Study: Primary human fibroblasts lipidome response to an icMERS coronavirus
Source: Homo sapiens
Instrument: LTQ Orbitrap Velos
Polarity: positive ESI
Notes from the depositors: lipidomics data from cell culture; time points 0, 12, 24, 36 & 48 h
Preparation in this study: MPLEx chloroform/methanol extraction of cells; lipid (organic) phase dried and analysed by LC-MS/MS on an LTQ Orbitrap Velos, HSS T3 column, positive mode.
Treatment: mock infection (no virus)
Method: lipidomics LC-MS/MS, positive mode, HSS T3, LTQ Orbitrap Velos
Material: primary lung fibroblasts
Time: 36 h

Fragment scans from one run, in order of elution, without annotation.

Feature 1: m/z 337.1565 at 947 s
137.0834 7 / 149.0985 10 / 193.1113 6 / 195.1609 7 / 209.2022 7 / 215.1622 7 / 235.2563 6 / 263.2505 6 / 277.2180 9 / 281.1181 23 / 291.2687 6 / 295.1868 6 / 301.2378 16 / 319.3450 100

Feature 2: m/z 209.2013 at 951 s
123.0917 4 / 137.0517 5 / 139.1805 7 / 149.0528 15 / 151.1628 5 / 153.0586 10 / 165.1963 6 / 167.1516 4 / 191.1698 100

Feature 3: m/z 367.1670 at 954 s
153.1388 6 / 176.2150 9 / 237.2847 8 / 261.1599 5 / 273.1508 5 / 291.3381 6 / 307.3482 22 / 309.0703 87 / 311.2231 14 / 321.3961 6 / 331.3875 9 / 340.1276 41 / 349.3388 100 / 350.3898 19

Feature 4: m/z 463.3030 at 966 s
123.1315 18 / 128.9541 51 / 164.9215 35 / 166.8853 18 / 229.2372 20 / 303.1803 72 / 374.2672 16 / 374.2925 18 / 375.2499 36 / 402.8902 18 / 407.2672 22 / 429.0453 20 / 463.3012 100

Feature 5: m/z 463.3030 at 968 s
228.1770 7 / 270.3168 6 / 343.1849 5 / 363.2057 4 / 371.0155 6 / 376.4502 11 / 379.1672 7 / 403.4631 8 / 405.3639 78 / 418.3436 5 / 419.2379 9 / 445.4049 37 / 446.2516 42 / 455.0448 100

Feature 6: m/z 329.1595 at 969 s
98.9840 100 / 128.9530 17 / 149.0592 9 / 187.1117 36 / 188.8121 5 / 209.0959 16 / 226.8867 19 / 228.8195 5 / 255.1211 7 / 257.7671 6 / 268.2636 77

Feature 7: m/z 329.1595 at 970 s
187.1256 9 / 208.9992 8 / 212.9996 25 / 216.9734 17 / 250.9784 10 / 252.9573 34 / 255.2207 4 / 259.1643 5 / 269.1725 28 / 271.3289 5 / 273.0307 100 / 311.2387 21 / 312.1931 7

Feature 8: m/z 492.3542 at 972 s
405.3405 100 / 429.3973 6 / 447.4787 11 / 449.3215 5 / 474.3959 15 / 475.4082 62 / 483.9984 26

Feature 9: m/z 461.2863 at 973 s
128.9540 100 / 143.9199 36 / 149.0604 53 / 149.9942 38 / 206.1715 46 / 277.9151 45 / 357.1363 43

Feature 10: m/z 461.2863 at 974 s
140.1522 20 / 321.3245 28 / 339.3333 24 / 341.2080 19 / 348.3877 69 / 349.3095 18 / 376.2202 23 / 401.3932 58 / 403.2279 27 / 416.4419 28 / 417.2715 18 / 425.4948 36 / 443.3248 100 / 444.4824 72

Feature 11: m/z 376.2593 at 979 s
259.2249 20 / 260.2084 25 / 274.2190 39 / 275.3378 63 / 291.2012 42 / 292.2498 100 / 293.2949 26 / 294.3119 11 / 319.3253 14 / 331.3051 18 / 334.3839 13 / 358.3878 62 / 359.3776 32 / 361.0000 19

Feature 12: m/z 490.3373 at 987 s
136.0383 15 / 179.0142 17 / 218.0886 34 / 403.2518 24 / 405.0511 25 / 427.4311 39 / 429.2386 22 / 430.1740 37 / 431.2588 30 / 432.5021 25 / 445.1912 27 / 458.3896 25 / 472.3303 99 / 473.3684 100

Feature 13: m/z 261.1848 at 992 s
89.0870 4 / 135.0526 24 / 139.1618 12 / 149.1198 15 / 163.0632 20 / 177.0259 100 / 185.0261 5 / 191.1751 17 / 200.1369 7 / 201.1755 6 / 205.2469 21 / 217.1069 10 / 243.1568 59 / 244.1507 11

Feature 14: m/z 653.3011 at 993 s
541.2293 19 / 579.2891 10 / 597.3011 100 / 598.3610 4 / 635.3866 5

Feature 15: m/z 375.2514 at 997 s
128.9534 16 / 255.2314 6 / 256.2363 4 / 259.1451 6 / 270.2426 5 / 274.1681 5 / 291.1940 84 / 318.1799 5 / 375.2506 100

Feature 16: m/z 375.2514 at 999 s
255.2425 20 / 259.1580 35 / 270.3047 23 / 274.2145 94 / 291.2154 100 / 292.1543 10 / 315.0851 18 / 317.3202 32 / 318.3400 17 / 319.2689 10 / 329.2787 15 / 333.1572 13 / 357.3285 68 / 358.3711 40

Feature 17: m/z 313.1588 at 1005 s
91.0091 24 / 148.9709 8 / 191.0784 4 / 217.1050 88 / 235.1157 32 / 253.1988 6 / 257.2325 12 / 271.3342 6 / 284.3329 12 / 285.3368 7 / 295.1448 100 / 296.1368 4

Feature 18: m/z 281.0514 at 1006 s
123.0468 5 / 155.1125 14 / 179.2220 7 / 223.2722 10 / 235.2827 11 / 245.2524 28 / 263.2324 100

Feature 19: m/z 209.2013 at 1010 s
109.0587 70 / 119.0309 20 / 121.1123 57 / 139.0491 62 / 148.9226 41 / 150.0870 38 / 151.1664 70 / 153.1863 100 / 163.1230 25 / 167.1409 83 / 167.9942 34 / 181.1773 94 / 192.1380 25 / 206.2383 22

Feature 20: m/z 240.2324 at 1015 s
155.1688 24 / 170.1364 16 / 177.1641 11 / 181.1393 64 / 194.1459 34 / 198.1017 21 / 198.8160 12 / 205.2511 26 / 206.0544 15 / 208.1847 23 / 212.2634 21 / 222.2363 100 / 223.1993 48 / 224.1605 9

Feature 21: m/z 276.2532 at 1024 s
71.0538 61 / 83.0652 35 / 85.0900 26 / 114.9925 92 / 136.9654 23 / 178.0621 22 / 191.1292 32 / 205.1265 18 / 206.1846 20 / 220.0386 25 / 221.0630 30 / 235.0766 39 / 258.2357 100 / 259.1163 77

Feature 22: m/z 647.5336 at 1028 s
396.4051 4 / 508.4662 60 / 509.4973 8 / 526.5349 11 / 534.5704 7 / 535.4988 100 / 536.5077 9 / 587.1934 4 / 600.6860 35 / 629.5959 15 / 630.5295 10 / 639.4723 4

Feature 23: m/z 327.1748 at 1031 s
133.0554 5 / 169.1041 61 / 205.1715 10 / 207.1161 100 / 214.1869 5 / 221.0413 8 / 223.1407 5 / 225.1374 9 / 231.0890 8 / 249.1176 10 / 250.9859 41 / 267.1279 16 / 309.2394 39 / 310.2110 5

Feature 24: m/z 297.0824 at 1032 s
91.0857 6 / 95.1134 5 / 109.1407 7 / 123.1136 8 / 135.0756 5 / 137.1375 12 / 151.0919 16 / 177.0488 10 / 181.1509 7 / 193.2169 7 / 219.1523 48 / 251.2743 10 / 279.2627 100 / 281.0836 70

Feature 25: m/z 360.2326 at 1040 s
161.1903 24 / 200.1725 25 / 266.2741 25 / 274.9501 27 / 300.1584 44 / 301.2645 28 / 302.3519 64 / 303.8812 23 / 315.0533 63 / 325.3117 34 / 332.2604 21 / 334.8394 20 / 342.1861 100 / 342.9709 92

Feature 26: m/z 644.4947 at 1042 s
117.0907 19 / 133.0860 100 / 149.9473 6 / 177.1113 22 / 188.7873 5 / 208.7930 6 / 217.2141 6 / 220.8095 6 / 290.8380 7 / 361.8420 6 / 505.1967 6 / 514.1239 7 / 524.0411 7

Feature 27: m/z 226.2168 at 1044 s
86.1170 28 / 100.1160 12 / 108.0290 5 / 138.1304 6 / 142.1661 6 / 145.0176 9 / 151.9662 7 / 155.1620 9 / 161.9126 5 / 166.1472 34 / 169.1177 9 / 180.2207 9 / 181.1389 5 / 208.2189 100

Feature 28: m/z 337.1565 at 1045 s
90.0630 2 / 90.8612 2 / 123.1164 2 / 135.0803 3 / 153.1793 2 / 184.8439 1 / 191.1769 2 / 212.9115 2 / 301.2561 2 / 319.2148 2 / 319.2627 4 / 337.1559 100

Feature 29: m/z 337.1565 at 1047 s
155.0408 10 / 179.1822 10 / 191.1905 6 / 225.2374 8 / 235.2117 6 / 237.1850 5 / 252.0662 5 / 263.3199 6 / 277.1727 9 / 279.2117 11 / 291.3269 9 / 301.3387 12 / 305.3417 6 / 319.2780 100

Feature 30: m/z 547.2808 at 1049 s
349.4088 7 / 435.4148 15 / 461.5349 34 / 471.4302 4 / 486.3207 14 / 487.3085 4 / 529.4098 15 / 530.5040 100 / 538.9178 4

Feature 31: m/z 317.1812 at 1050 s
117.0298 85 / 118.0480 100 / 118.9726 27 / 192.9909 6 / 194.1632 14 / 195.0757 15 / 205.1791 5 / 233.1572 5 / 256.2759 6 / 257.2752 5 / 261.1836 13 / 271.2636 8 / 275.2186 8 / 299.2890 36

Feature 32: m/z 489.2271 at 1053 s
203.2607 10 / 230.9278 14 / 233.0435 12 / 283.3476 12 / 293.1709 18 / 369.2985 38 / 383.1312 29 / 403.7708 21 / 429.2771 33 / 433.4323 19 / 441.7358 17 / 471.4016 100 / 472.5373 31 / 481.3460 27

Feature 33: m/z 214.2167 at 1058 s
57.0633 9 / 72.0159 20 / 83.0996 26 / 88.0378 16 / 99.0503 26 / 100.0580 41 / 114.0133 24 / 139.0841 11 / 156.1943 15 / 158.0252 100 / 168.1151 23 / 179.1598 31 / 196.1931 59 / 197.0964 52

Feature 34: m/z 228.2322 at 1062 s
95.0164 7 / 113.1048 5 / 129.0805 5 / 151.0882 6 / 153.1806 5 / 170.1546 8 / 182.2138 12 / 186.1082 10 / 193.1815 62 / 210.2072 43 / 211.2159 100

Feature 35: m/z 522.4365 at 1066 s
144.9845 11 / 217.1495 6 / 289.1317 18 / 361.4043 8 / 433.3250 8 / 504.3719 16 / 505.4546 100

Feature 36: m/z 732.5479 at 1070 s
183.9407 32 / 515.4487 6 / 547.5256 10 / 715.0554 13 / 715.6968 100

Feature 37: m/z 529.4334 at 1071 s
387.3814 12 / 388.3075 100 / 389.2526 5 / 458.8209 9 / 471.3225 16 / 511.3032 20 / 512.4228 7

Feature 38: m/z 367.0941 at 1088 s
189.0939 5 / 191.1478 6 / 233.1610 6 / 245.1973 8 / 307.0868 13 / 309.0785 100 / 311.2063 18 / 325.3169 10 / 331.3503 13 / 339.1124 9 / 340.1176 38 / 348.2554 9 / 349.2750 85 / 350.3914 6

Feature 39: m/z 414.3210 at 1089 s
271.1480 6 / 333.3660 7 / 351.3622 35 / 369.3241 16 / 379.2521 5 / 396.4007 16 / 397.2859 100

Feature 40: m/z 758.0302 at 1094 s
184.0525 75 / 276.1054 23 / 281.0818 41 / 299.0490 25 / 340.1007 20 / 429.2484 50 / 503.2936 100 / 585.5203 22 / 697.8539 36 / 698.7554 27 / 714.1664 38 / 739.7449 22 / 740.6085 23 / 741.3864 19

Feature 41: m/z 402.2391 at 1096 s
213.0521 5 / 251.2048 4 / 269.2018 7 / 283.3408 20 / 284.2635 5 / 318.2053 7 / 329.0864 100 / 343.3042 10 / 345.2013 11 / 347.2368 16 / 359.9377 6 / 361.2663 13 / 385.2934 29 / 386.3544 12

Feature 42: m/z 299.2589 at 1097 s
99.1030 4 / 123.0145 6 / 126.0624 4 / 183.1668 6 / 185.1732 5 / 199.1631 5 / 215.0863 9 / 221.2514 4 / 239.1559 15 / 243.2875 15 / 245.2785 8 / 263.2653 41 / 281.3205 100 / 282.2634 11

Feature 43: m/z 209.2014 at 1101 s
94.9816 10 / 100.1249 6 / 121.0678 8 / 123.1198 6 / 133.1401 12 / 135.0518 20 / 137.1243 7 / 149.0895 10 / 151.1371 8 / 167.1146 14 / 173.1896 6 / 181.1836 10 / 191.1342 100 / 192.1841 8

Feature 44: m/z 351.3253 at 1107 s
123.0992 7 / 127.1202 5 / 151.1712 11 / 187.1214 4 / 191.0282 10 / 211.2160 6 / 225.2241 8 / 229.1858 20 / 277.2779 5 / 291.2512 10 / 305.3645 15 / 316.3652 5 / 333.3526 100 / 334.2928 38

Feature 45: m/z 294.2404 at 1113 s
168.1408 16 / 179.1331 30 / 182.1942 42 / 194.1038 36 / 217.0649 19 / 231.2575 23 / 236.1864 35 / 237.2187 38 / 238.2216 40 / 248.2454 23 / 249.1864 18 / 252.1128 19 / 276.2924 92 / 277.2346 100

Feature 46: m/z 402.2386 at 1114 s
131.8523 2 / 175.8641 2 / 180.1893 2 / 186.9424 2 / 283.2634 18 / 318.1818 6 / 336.2589 2 / 361.9668 3 / 382.2356 3 / 402.2387 100

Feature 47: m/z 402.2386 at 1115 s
161.1150 15 / 258.1809 13 / 260.2969 14 / 272.2399 15 / 276.1348 15 / 283.2888 100 / 339.2585 65 / 342.3542 16 / 345.2859 33 / 357.2992 37 / 358.4449 18 / 383.4358 16 / 384.3362 97 / 385.3116 73

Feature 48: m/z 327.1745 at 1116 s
105.0221 30 / 117.0120 10 / 183.0713 40 / 193.1464 10 / 207.1127 11 / 209.1688 32 / 221.0934 30 / 223.1654 22 / 233.1794 29 / 249.1940 44 / 250.9610 100 / 267.2141 22 / 271.1130 39 / 309.2797 84

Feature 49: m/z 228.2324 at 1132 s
97.0898 5 / 101.1054 9 / 108.9107 6 / 115.0161 13 / 170.0793 5 / 172.1615 13 / 175.1480 25 / 183.0150 6 / 187.0551 10 / 192.2109 6 / 193.1708 100 / 197.8606 8 / 210.2001 24 / 211.2282 92

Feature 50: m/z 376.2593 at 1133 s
203.1399 20 / 224.0974 10 / 265.1987 13 / 289.3562 10 / 290.1892 10 / 293.2890 47 / 302.2445 15 / 313.2082 12 / 317.2007 17 / 331.2995 56 / 333.1562 24 / 340.3039 13 / 359.3519 100 / 360.1156 12

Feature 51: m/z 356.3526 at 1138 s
137.1685 30 / 167.1502 19 / 171.9246 21 / 202.2046 49 / 230.1496 100 / 254.2322 25 / 268.1104 59 / 293.3112 43 / 298.2703 19 / 300.3139 34 / 310.7021 53 / 320.3995 23 / 328.3228 28 / 356.3474 62

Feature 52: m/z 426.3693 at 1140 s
206.9488 8 / 300.3237 8 / 313.3351 14 / 345.3411 15 / 363.2667 10 / 366.3127 14 / 368.3124 9 / 370.1667 14 / 380.3852 6 / 391.4097 7 / 394.4290 6 / 408.3877 46 / 409.3589 100 / 417.9759 48

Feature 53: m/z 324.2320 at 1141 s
212.1026 26 / 240.2024 7 / 264.1615 13 / 265.2015 8 / 266.0762 13 / 268.1542 88 / 269.1974 26 / 279.1487 22 / 281.9875 8 / 288.3182 9 / 289.3110 9 / 306.2578 70 / 307.3248 100 / 324.2292 75

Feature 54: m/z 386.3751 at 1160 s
274.1048 7 / 283.3308 5 / 323.2771 7 / 326.2099 9 / 328.3557 100 / 341.3522 12 / 351.3677 4 / 368.4227 13 / 369.3578 22

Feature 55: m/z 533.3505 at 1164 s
192.9908 12 / 313.0848 12 / 413.2741 17 / 421.4420 10 / 427.4232 9 / 473.4318 14 / 475.3155 25 / 477.2936 8 / 488.9500 14 / 497.4097 22 / 503.2693 7 / 515.4750 100 / 516.4439 12 / 524.8949 37

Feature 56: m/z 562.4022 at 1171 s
308.9405 29 / 402.4547 37 / 457.4586 33 / 461.4244 55 / 499.5087 29 / 502.4257 41 / 504.4391 27 / 517.7281 56 / 526.2228 30 / 532.2953 36 / 543.6094 35 / 544.4556 100 / 545.5227 87 / 553.9885 52

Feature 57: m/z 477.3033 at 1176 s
364.2164 8 / 365.2443 9 / 419.3631 7 / 420.2655 32 / 421.2681 100 / 459.4026 9 / 460.3255 10

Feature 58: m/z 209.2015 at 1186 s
110.9811 6 / 121.0884 6 / 125.1328 6 / 135.1207 13 / 149.0009 7 / 149.9149 5 / 151.1835 17 / 153.1978 41 / 163.1671 5 / 165.1201 22 / 167.1307 26 / 177.1716 17 / 181.1565 33 / 191.1068 100

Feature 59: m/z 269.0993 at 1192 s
111.1358 7 / 123.1291 12 / 125.0227 7 / 149.0544 14 / 165.1658 12 / 191.1509 7 / 193.1731 6 / 209.0490 10 / 211.0992 7 / 233.2627 54 / 237.1946 7 / 251.1455 100 / 252.2764 10 / 269.1004 38

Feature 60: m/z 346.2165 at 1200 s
207.1543 96 / 230.2854 5 / 233.2032 9 / 288.8382 5 / 302.1523 5 / 311.1823 100 / 316.6853 5 / 328.3013 54 / 329.3630 5
